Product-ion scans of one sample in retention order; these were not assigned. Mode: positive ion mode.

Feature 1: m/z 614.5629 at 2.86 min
281.248/1000 | 317.269/865 | 597.509/439 | 579.497/436 | 299.257/335 | 263.236/278 | 561.487/169 | 245.227/151

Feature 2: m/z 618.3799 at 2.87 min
88.112/1000 | 531.277/198 | 337.236/176 | 338.237/162 | 340.254/128 | 559.173/90 | 339.246/75

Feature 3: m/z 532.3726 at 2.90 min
119.085/1000 | 532.374/593 | 120.089/363 | 473.302/270 | 398.207/243 | 133.065/210 | 412.183/151 | 263.129/131 | 264.131/94 | 397.203/85 | 134.067/79 | 308.123/76 | 307.120/73 | 411.180/71 | 237.161/49 | 236.154/49 | 261.112/38 | 244.102/31

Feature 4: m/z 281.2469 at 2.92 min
151.028/1000 | 150.026/801 | 149.023/598 | 207.092/196 | 206.085/89 | 205.088/48 | 263.240/41 | 121.027/38 | 122.032/34

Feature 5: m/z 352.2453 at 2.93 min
74.098/1000 | 352.249/560 | 279.091/75 | 149.023/64 | 216.166/44

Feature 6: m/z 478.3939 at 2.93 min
478.388/1000 | 88.112/583 | 443.351/64 | 443.270/53 | 450.204/47 | 165.088/38 | 442.377/32 | 425.344/28 | 461.376/25 | 460.182/25 | 281.044/22 | 297.132/19

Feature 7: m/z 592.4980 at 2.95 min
575.464/1000 | 557.455/924 | 539.446/153 | 403.356/118 | 279.232/90 | 521.435/78 | 475.383/51 | 461.359/39

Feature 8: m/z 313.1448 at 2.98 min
149.023/1000 | 91.054/815 | 313.148/406 | 205.088/242 | 239.074/84 | 65.040/59 | 175.144/56 | 296.194/49 | 212.124/41 | 296.213/41 | 193.154/33 | 121.028/31 | 205.105/31

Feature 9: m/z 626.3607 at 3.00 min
626.357/1000 | 433.367/119 | 88.111/109 | 609.396/34 | 609.419/23 | 566.322/16 | 591.426/13 | 167.077/12 | 609.463/11 | 591.469/9 | 573.468/9 | 591.504/8 | 624.413/8 | 445.373/6 | 624.366/6 | 539.254/5 | 293.210/5

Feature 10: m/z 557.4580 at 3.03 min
557.457/1000 | 374.106/144 | 540.260/105 | 357.065/68 | 356.070/55 | 284.050/51 | 372.106/48 | 225.061/43 | 268.994/42 | 373.090/40 | 223.057/40 | 539.458/38 | 226.056/35 | 373.110/34 | 217.088/31 | 305.251/28 | 521.448/26 | 497.266/26

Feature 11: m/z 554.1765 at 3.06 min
371.101/1000 | 355.072/617 | 554.179/309 | 223.063/224 | 281.051/186 | 266.999/145 | 207.032/87 | 297.086/72 | 537.162/70 | 420.193/68 | 419.183/45 | 537.445/44 | 537.140/44

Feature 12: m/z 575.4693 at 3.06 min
575.464/1000 | 557.457/221 | 280.163/132 | 279.156/98 | 149.022/71 | 539.440/58 | 433.157/43 | 205.087/36 | 403.355/29 | 521.428/25 | 441.375/25 | 461.358/24 | 417.366/23 | 296.186/23 | 150.027/22 | 206.090/21 | 279.232/17 | 447.347/14

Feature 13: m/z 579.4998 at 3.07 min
301.140/1000 | 561.491/119 | 59.063/31

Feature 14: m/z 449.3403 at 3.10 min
449.344/1000 | 59.062/378 | 403.348/36 | 431.347/30 | 413.351/21 | 367.256/20 | 350.336/19 | 243.013/12

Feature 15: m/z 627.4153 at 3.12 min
219.174/1000 | 610.422/360 | 432.391/292 | 434.400/241 | 301.141/198 | 165.092/139 | 433.391/135 | 610.475/118 | 609.450/105 | 166.091/91 | 349.300/83 | 434.374/73 | 167.068/72 | 59.063/71 | 624.070/56 | 433.366/33 | 569.321/30

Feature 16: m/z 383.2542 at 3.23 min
323.226/1000 | 383.255/721 | 341.239/55 | 301.139/47

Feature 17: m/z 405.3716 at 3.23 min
323.224/1000 | 405.372/788 | 345.218/85 | 364.252/79 | 341.238/47 | 364.264/35 | 293.251/32

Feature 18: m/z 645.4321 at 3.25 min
301.140/1000 | 367.283/161 | 301.076/45

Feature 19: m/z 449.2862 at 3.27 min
367.284/1000 | 59.062/502 | 449.288/466 | 389.262/273 | 104.993/97 | 307.243/49 | 315.226/42 | 329.247/35

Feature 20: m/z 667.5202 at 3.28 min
667.518/1000 | 607.499/147 | 309.209/127 | 323.225/96 | 383.246/22 | 301.137/10 | 327.222/8 | 649.496/8

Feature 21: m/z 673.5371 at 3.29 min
329.242/1000 | 673.534/942 | 367.282/170 | 613.505/51 | 389.257/47

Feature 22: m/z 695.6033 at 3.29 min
351.309/1000 | 695.595/416 | 580.535/310 | 635.467/209 | 635.390/89 | 350.307/76 | 59.062/49 | 329.244/42

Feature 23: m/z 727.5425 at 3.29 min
667.519/1000 | 727.535/198 | 443.269/161 | 607.495/98 | 309.210/97 | 323.225/66 | 383.247/44

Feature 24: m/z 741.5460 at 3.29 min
681.533/1000 | 681.428/823 | 184.077/542 | 463.374/436 | 558.479/426 | 724.440/364 | 397.289/359 | 682.462/353 | 656.389/346 | 739.114/245 | 681.454/235 | 638.157/228 | 463.390/194 | 329.245/163 | 59.063/139 | 221.178/134 | 351.113/84

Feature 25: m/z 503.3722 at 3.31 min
503.371/1000 | 323.226/362 | 443.270/225 | 383.250/190 | 309.211/62 | 341.236/27 | 443.346/25 | 485.358/20 | 383.305/16

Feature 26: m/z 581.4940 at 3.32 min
302.144/1000 | 303.148/611 | 301.140/556 | 545.491/294 | 563.502/184 | 525.376/144 | 546.508/143 | 527.486/137 | 59.062/96 | 303.249/83 | 564.473/74 | 546.486/69 | 461.323/55 | 184.072/50 | 521.331/47 | 563.472/44 | 509.477/41 | 564.509/40

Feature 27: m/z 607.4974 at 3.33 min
301.142/1000 | 607.496/662 | 329.242/555 | 323.226/147 | 547.253/82 | 590.494/49 | 59.062/35 | 547.282/33

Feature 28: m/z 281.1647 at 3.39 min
151.028/1000 | 150.026/759 | 149.023/581 | 281.167/175 | 207.090/160 | 206.089/72 | 121.029/48 | 205.083/36 | 123.038/34

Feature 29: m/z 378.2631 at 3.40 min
100.113/1000 | 378.267/781 | 179.129/221 | 361.331/221 | 83.086/149 | 257.964/104 | 279.076/86 | 165.114/66 | 205.085/37

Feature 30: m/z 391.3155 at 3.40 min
149.023/1000 | 167.034/142 | 279.159/87

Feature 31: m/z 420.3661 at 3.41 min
385.330/1000 | 403.344/504 | 338.200/46

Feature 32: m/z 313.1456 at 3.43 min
149.022/1000 | 91.054/862 | 313.144/456 | 205.087/287 | 295.293/92 | 239.069/81 | 296.196/40

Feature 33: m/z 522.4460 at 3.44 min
505.427/1000 | 522.448/718 | 487.417/229 | 132.138/168 | 184.075/118 | 469.415/117 | 469.390/95 | 407.312/66 | 504.421/59 | 469.400/38 | 375.287/34 | 135.112/30

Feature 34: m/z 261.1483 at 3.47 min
98.976/1000 | 201.060/489 | 160.031/388 | 140.001/353 | 158.997/338 | 159.036/242 | 141.005/205 | 99.974/172 | 149.022/140 | 123.078/128 | 244.173/120 | 201.106/109 | 202.103/54 | 201.021/54 | 160.001/48 | 99.981/38

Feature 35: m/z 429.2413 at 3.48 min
429.239/1000 | 394.376/27 | 165.090/27 | 383.336/24 | 394.349/23 | 411.273/16 | 59.061/14 | 380.317/9 | 88.112/8 | 144.930/7

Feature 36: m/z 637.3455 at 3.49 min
581.270/1000 | 581.233/706 | 577.368/490 | 59.066/477 | 353.185/383 | 601.407/375 | 525.213/350 | 393.099/202 | 628.959/192 | 221.135/189 | 341.272/188 | 89.066/144 | 133.086/132 | 165.091/131 | 165.032/128 | 577.256/122 | 575.389/122 | 525.189/117

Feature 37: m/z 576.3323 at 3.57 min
531.276/1000 | 576.336/934 | 559.469/605 | 119.084/221 | 558.461/198 | 541.463/177 | 397.202/122 | 540.436/91 | 411.186/71 | 281.170/70 | 133.065/68 | 263.132/60 | 278.223/59 | 149.022/57 | 462.354/51 | 390.351/43 | 516.322/43 | 279.165/39

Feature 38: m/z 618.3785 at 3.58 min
618.379/1000 | 88.114/151 | 559.170/72 | 337.234/29 | 583.390/26 | 559.192/25 | 455.364/24 | 558.169/22 | 601.471/18 | 600.483/16 | 616.405/13 | 338.245/13 | 413.267/13 | 531.270/13 | 616.416/10 | 601.383/10 | 600.467/10 | 545.152/9

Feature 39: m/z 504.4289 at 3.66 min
428.364/1000 | 446.376/643 | 504.426/629 | 469.355/208 | 391.285/132 | 149.022/80 | 164.084/38 | 487.282/38 | 487.371/37 | 165.088/33

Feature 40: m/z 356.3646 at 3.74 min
356.361/1000 | 59.062/771 | 339.326/559 | 253.145/137 | 298.313/124 | 88.113/116 | 338.232/110 | 339.284/65 | 339.239/56 | 295.959/54 | 303.300/50 | 149.024/50 | 161.095/45 | 321.294/45 | 321.316/39 | 338.341/32 | 69.072/29 | 137.135/28

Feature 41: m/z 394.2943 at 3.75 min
394.296/1000 | 151.028/475 | 150.025/422 | 149.023/294 | 152.029/182 | 377.328/101 | 281.164/81 | 168.034/64 | 116.143/57 | 169.036/54 | 71.086/53 | 195.123/39 | 282.178/38 | 376.311/34 | 170.043/30 | 377.348/28 | 167.034/28 | 72.088/24

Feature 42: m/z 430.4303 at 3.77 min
395.387/1000 | 377.382/376 | 359.370/130 | 413.371/101 | 430.432/79 | 311.293/62 | 279.274/51 | 223.211/48 | 109.102/44 | 255.231/43 | 413.309/41 | 227.205/38 | 149.133/37 | 293.288/35 | 281.256/34 | 233.231/31

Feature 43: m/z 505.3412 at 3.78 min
505.343/1000 | 447.384/244 | 59.063/197 | 496.880/135 | 469.393/89 | 487.405/56 | 392.284/43 | 133.084/39 | 429.370/35 | 488.377/31 | 89.062/30 | 149.019/26 | 488.339/25 | 488.299/24 | 391.300/23 | 362.223/22 | 338.220/21 | 115.089/21

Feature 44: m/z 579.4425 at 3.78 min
301.140/1000 | 579.436/808 | 561.490/167

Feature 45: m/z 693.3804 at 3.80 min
693.376/1000 | 414.269/146 | 415.272/126 | 413.269/68 | 301.142/44 | 302.144/44 | 59.062/29 | 303.146/16 | 633.150/14 | 633.433/11 | 655.382/5

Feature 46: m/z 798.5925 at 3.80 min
391.284/1000 | 798.587/270 | 149.022/159 | 279.159/78 | 167.032/51 | 408.312/42

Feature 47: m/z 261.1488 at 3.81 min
98.975/1000 | 99.978/373 | 140.000/305 | 159.033/264 | 160.034/242 | 159.999/228 | 141.005/160 | 158.993/159 | 201.052/133 | 244.202/84 | 220.083/64 | 201.030/61 | 59.067/58 | 178.048/58 | 200.056/46 | 88.107/41 | 152.106/40 | 141.037/39

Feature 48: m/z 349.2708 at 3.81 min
349.266/1000 | 314.267/96 | 332.282/75 | 296.914/68 | 304.951/67 | 332.301/62 | 286.892/55 | 288.996/48 | 331.956/46 | 331.263/46 | 314.931/45 | 123.119/44 | 128.948/34 | 149.023/31 | 71.065/30 | 84.080/23 | 265.153/21 | 83.081/15

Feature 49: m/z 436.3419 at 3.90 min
436.342/1000 | 391.285/570 | 149.021/524 | 279.162/78 | 167.033/72 | 377.129/31 | 261.146/28 | 71.086/24 | 113.133/24 | 418.383/23

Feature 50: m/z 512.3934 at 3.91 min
512.398/1000 | 495.372/625 | 421.368/553 | 467.366/352 | 477.361/311 | 379.353/285 | 449.359/266 | 335.332/179 | 431.350/176 | 417.344/138 | 407.348/114 | 435.352/109 | 467.387/102 | 433.367/100 | 315.299/81 | 375.326/67 | 391.354/65 | 113.059/58

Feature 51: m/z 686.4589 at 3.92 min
391.285/1000 | 279.159/380 | 149.022/291 | 205.085/96 | 167.035/88 | 686.461/78 | 408.307/40

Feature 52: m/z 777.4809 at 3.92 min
777.490/1000 | 219.175/261 | 648.331/228 | 704.389/181 | 524.282/163 | 742.422/114 | 387.285/85 | 179.109/70 | 742.461/59 | 630.327/54 | 616.176/54 | 468.222/50 | 592.276/45 | 648.360/39 | 217.156/39 | 759.491/34 | 163.109/28 | 184.069/25

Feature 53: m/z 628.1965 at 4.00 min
371.100/1000 | 628.196/878 | 355.070/769 | 445.121/259 | 223.063/214 | 267.000/165 | 281.052/162 | 429.089/149 | 341.020/129 | 297.081/72 | 593.155/71 | 611.165/70 | 207.032/43

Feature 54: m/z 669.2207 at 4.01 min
669.222/1000 | 219.172/737 | 596.366/205 | 59.062/108 | 413.267/106 | 616.172/102 | 279.090/90 | 391.312/68 | 611.387/58 | 609.450/31 | 606.929/31 | 633.443/27 | 301.150/27 | 609.284/27 | 203.151/22

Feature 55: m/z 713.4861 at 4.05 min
713.487/1000 | 528.270/290 | 219.175/184 | 472.210/114 | 163.112/75 | 584.340/37 | 677.349/31 | 301.144/24 | 711.263/22 | 653.367/21 | 413.272/21 | 435.338/20 | 669.458/19 | 593.387/18 | 530.460/18 | 530.440/16 | 654.439/14 | 696.462/14

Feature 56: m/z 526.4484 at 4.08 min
526.444/1000 | 88.113/399 | 473.444/62 | 491.453/62 | 509.402/61 | 327.200/55 | 402.865/24 | 59.058/21 | 524.752/21 | 524.823/21 | 509.433/20 | 301.139/16 | 509.464/14 | 427.342/12

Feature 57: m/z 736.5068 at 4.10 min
736.504/1000 | 413.272/174 | 618.195/93 | 620.418/35 | 59.062/30 | 676.381/30 | 618.167/29 | 413.238/28 | 458.347/25 | 634.189/23 | 391.286/18 | 676.238/18 | 676.462/18 | 346.037/17 | 301.141/16 | 414.266/14 | 676.335/12 | 184.066/11

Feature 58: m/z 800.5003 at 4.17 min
800.501/1000 | 392.285/245 | 393.291/167 | 391.284/138 | 149.021/47 | 184.072/36 | 59.062/26 | 782.558/23 | 280.162/22 | 167.033/21 | 414.274/21 | 150.026/19 | 410.324/19 | 409.329/16 | 113.133/14 | 725.511/13 | 279.159/13 | 782.527/11

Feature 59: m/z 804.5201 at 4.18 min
414.269/1000 | 413.266/999

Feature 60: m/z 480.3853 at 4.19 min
480.379/1000 | 420.358/220 | 462.365/150 | 88.112/115 | 89.116/55 | 153.055/46 | 392.325/40 | 322.247/29 | 419.355/29 | 308.237/25 | 294.212/24 | 167.992/24 | 154.058/22 | 165.089/21 | 280.201/21 | 266.185/19 | 251.164/16 | 151.075/16

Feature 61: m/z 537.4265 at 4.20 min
537.427/1000 | 59.063/151 | 479.371/14 | 477.317/14 | 535.714/9 | 337.205/8 | 519.444/7 | 477.343/5

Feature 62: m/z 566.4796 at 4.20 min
566.476/1000 | 369.353/876 | 88.113/223 | 548.382/97 | 479.373/46 | 549.454/32

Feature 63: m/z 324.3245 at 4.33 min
324.325/1000 | 149.023/209 | 279.159/196 | 205.085/76 | 279.096/16 | 86.097/11 | 121.029/11 | 307.209/9 | 307.248/9

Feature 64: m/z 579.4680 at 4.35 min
579.461/1000 | 301.141/971 | 562.492/257 | 561.490/138 | 543.480/115 | 544.480/77

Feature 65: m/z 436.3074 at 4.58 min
419.166/1000 | 391.287/825 | 149.023/779 | 376.288/401 | 419.317/222 | 167.035/121 | 279.160/116 | 377.125/58 | 418.172/53 | 113.132/48 | 261.142/38 | 57.071/37 | 275.166/36 | 153.058/35 | 71.087/33 | 374.266/33 | 418.334/31

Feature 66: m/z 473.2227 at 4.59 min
417.159/1000 | 473.223/470 | 361.097/140 | 147.020/136 | 305.035/59 | 165.031/58 | 229.003/57 | 210.992/40 | 147.117/40

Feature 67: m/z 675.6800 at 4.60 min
338.342/1000 | 675.676/593 | 184.072/327 | 616.178/97 | 321.316/88 | 185.075/79 | 186.078/48 | 303.305/43

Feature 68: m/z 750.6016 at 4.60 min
413.265/1000 | 750.601/311

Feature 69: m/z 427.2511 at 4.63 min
427.252/1000 | 179.000/179 | 164.984/111 | 247.064/106 | 261.081/52 | 410.409/46 | 329.143/41 | 180.977/32 | 263.067/26 | 88.112/19 | 383.195/18 | 192.980/17 | 149.020/17 | 323.018/16 | 410.431/14 | 341.129/8 | 324.321/8 | 59.059/7

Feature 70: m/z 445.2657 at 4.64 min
427.253/1000 | 427.353/396 | 167.072/230 | 312.299/185 | 179.003/151 | 428.389/123 | 428.370/90 | 307.298/76 | 404.285/71 | 174.143/70 | 289.299/65 | 410.363/64 | 59.061/58 | 261.079/51 | 341.002/51 | 189.092/47 | 217.130/46 | 156.146/41

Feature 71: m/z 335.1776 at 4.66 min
335.176/1000 | 243.172/235 | 283.148/169 | 271.199/156 | 281.135/130 | 279.105/126 | 265.143/120 | 227.187/98 | 149.027/98 | 215.140/90 | 279.122/75 | 213.170/72 | 205.038/70 | 316.859/58 | 277.132/54 | 242.168/51 | 223.056/49 | 271.217/47

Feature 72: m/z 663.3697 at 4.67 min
663.370/1000 | 605.317/80 | 621.316/51 | 490.049/34 | 59.062/34 | 622.310/19 | 603.350/14 | 509.213/13 | 223.053/12 | 605.461/10 | 603.448/10 | 547.309/9 | 509.170/9

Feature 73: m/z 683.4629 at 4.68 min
623.319/1000 | 683.465/539 | 622.308/225 | 567.253/115 | 511.192/103 | 510.191/70 | 566.253/53 | 621.313/41

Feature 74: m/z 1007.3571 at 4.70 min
1007.346/1000 | 622.318/278 | 616.180/221 | 895.237/175 | 387.334/165 | 617.173/152 | 947.217/129 | 617.162/125 | 617.192/118 | 386.346/115 | 387.219/110 | 644.309/106 | 621.325/104 | 947.362/103 | 884.973/100 | 387.184/99 | 963.283/78 | 951.304/77

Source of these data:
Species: Homo sapiens
Study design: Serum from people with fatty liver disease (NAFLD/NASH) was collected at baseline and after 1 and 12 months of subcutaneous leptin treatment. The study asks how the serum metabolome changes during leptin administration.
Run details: clinical group: fatty liver disease (NAFLD); method: positive mode QTOF; time: 1 month; material: serum; treatment: subcutaneous leptin
Dataset: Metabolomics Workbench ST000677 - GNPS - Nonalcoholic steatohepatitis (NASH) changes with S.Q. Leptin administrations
